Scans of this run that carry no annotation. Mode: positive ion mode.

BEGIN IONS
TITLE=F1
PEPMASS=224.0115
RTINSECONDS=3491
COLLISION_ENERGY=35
182.9093 100
207.0690 26
208.0923 26
152.9839 9
205.1897 7
200.7681 7
208.9666 7
165.0365 4
195.1534 3
210.0350 3
END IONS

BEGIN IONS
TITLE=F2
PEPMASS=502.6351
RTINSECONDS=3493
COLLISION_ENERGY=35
485.3034 100
484.4169 53
480.4676 23
251.9926 12
460.9432 11
332.3707 11
412.3707 10
414.4151 9
467.3614 9
474.4944 8
END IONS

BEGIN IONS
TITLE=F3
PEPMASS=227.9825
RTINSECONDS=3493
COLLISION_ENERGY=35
186.8788 100
210.1011 8
207.1910 5
166.1397 3
200.2545 2
END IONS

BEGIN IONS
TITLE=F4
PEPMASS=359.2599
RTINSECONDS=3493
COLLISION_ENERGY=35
341.3680 100
106.1031 10
323.2781 6
102.0556 3
286.3127 2
338.9846 2
299.3672 2
END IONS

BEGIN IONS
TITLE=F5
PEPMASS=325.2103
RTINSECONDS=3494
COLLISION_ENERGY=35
269.1639 100
268.1754 71
307.1591 14
212.0887 4
213.0986 3
283.9311 2
END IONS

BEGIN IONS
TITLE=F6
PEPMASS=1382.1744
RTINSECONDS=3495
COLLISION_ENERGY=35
1345.8716 100
END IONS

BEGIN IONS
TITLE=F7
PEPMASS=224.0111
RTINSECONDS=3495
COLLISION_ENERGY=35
182.8365 100
207.1367 34
208.1239 27
200.8699 10
153.0686 8
206.0914 7
152.0682 7
210.0503 7
209.1191 5
205.2029 4
END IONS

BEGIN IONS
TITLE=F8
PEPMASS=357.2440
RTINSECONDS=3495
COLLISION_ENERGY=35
339.3109 100
321.2412 13
315.9721 10
340.3713 9
296.3713 5
328.3682 3
245.2680 2
END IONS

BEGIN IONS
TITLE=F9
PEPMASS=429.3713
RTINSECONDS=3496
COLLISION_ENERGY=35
411.3356 100
393.3570 34
383.4124 11
177.0251 10
261.2102 8
340.7419 8
247.2011 7
235.2170 6
317.3600 6
410.2655 6
END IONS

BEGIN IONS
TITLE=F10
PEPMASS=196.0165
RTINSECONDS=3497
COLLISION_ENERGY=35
154.9143 100
138.0025 82
177.1733 20
184.2103 11
139.0561 8
151.9781 7
178.0878 6
172.9178 6
179.1764 6
135.0742 5
END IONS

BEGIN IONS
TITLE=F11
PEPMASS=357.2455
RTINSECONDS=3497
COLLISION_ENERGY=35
339.3636 100
321.3267 11
315.9811 8
245.3084 5
333.8713 4
329.3531 3
163.0344 3
310.3041 2
END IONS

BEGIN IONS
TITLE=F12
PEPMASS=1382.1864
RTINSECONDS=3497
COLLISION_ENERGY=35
1150.3953 100
1100.0540 56
1275.5320 43
1230.1980 33
781.5756 11
1050.0435 8
END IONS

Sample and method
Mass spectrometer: LTQ-FT (Thermo Fisher Scientific)
Sample: blank injection
Project: LC-MS analysis of parsley
